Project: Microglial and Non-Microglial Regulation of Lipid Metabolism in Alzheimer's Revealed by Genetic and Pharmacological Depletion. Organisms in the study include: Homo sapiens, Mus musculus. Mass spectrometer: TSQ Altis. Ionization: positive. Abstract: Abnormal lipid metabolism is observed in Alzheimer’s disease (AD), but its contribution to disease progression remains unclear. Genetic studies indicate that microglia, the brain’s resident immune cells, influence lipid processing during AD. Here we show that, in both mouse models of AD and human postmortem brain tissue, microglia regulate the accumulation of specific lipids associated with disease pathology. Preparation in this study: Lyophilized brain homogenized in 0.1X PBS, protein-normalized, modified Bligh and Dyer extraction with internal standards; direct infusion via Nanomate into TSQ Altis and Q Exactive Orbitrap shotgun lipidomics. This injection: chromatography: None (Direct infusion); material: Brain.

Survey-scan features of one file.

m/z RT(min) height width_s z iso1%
655.4 6.62 2.8e5 20 - -
908.1 6.62 2.8e5 8 - -
987.8 6.62 2.7e5 19 - -
923.7 6.62 2.5e5 29 - -
984.0 6.62 2.4e5 7 - -
970.9 6.62 2.2e5 9 - -
634.2 6.62 2.1e5 21 - -
950.0 6.62 2.1e5 5 - -
941.3 6.63 2.8e5 10 - -
605.5 6.63 2.7e5 9 - -
610.4 6.63 2.5e5 27 - -
991.4 6.63 2.4e5 18 - -
615.9 6.63 2.3e5 8 - -
727.1 6.63 2.2e5 7 - -
634.8 6.63 2.0e5 13 - -
895.1 6.65 2.7e5 6 - -
885.4 6.65 2.7e5 18 - -
717.6 6.65 2.4e5 15 - -
638.0 6.66 2.2e5 6 - -
624.1 6.66 1.9e5 5 - -
687.2 6.67 2.4e5 14 - -
967.9 6.67 1.3e5 8 - -
901.9 6.69 2.8e5 5 - -
640.5 6.69 2.7e5 25 - -
715.3 6.69 2.2e5 11 - -
686.1 6.69 2.2e5 8 - -
954.2 6.69 2.1e5 6 - -
664.8 6.70 2.8e5 6 - -
699.6 6.70 2.5e5 10 - -
666.9 6.70 2.4e5 10 - -
969.1 6.70 1.8e5 15 - -
911.1 6.71 2.5e5 6 - -
720.9 6.71 2.3e5 6 - -
643.3 6.73 2.7e5 8 - -
965.3 6.73 2.7e5 14 - -
983.0 6.73 2.6e5 11 - -
653.9 6.73 2.5e5 17 - -
650.0 6.73 2.2e5 15 - -
647.9 6.73 1.9e5 14 - -
655.9 6.73 1.8e5 5 - -
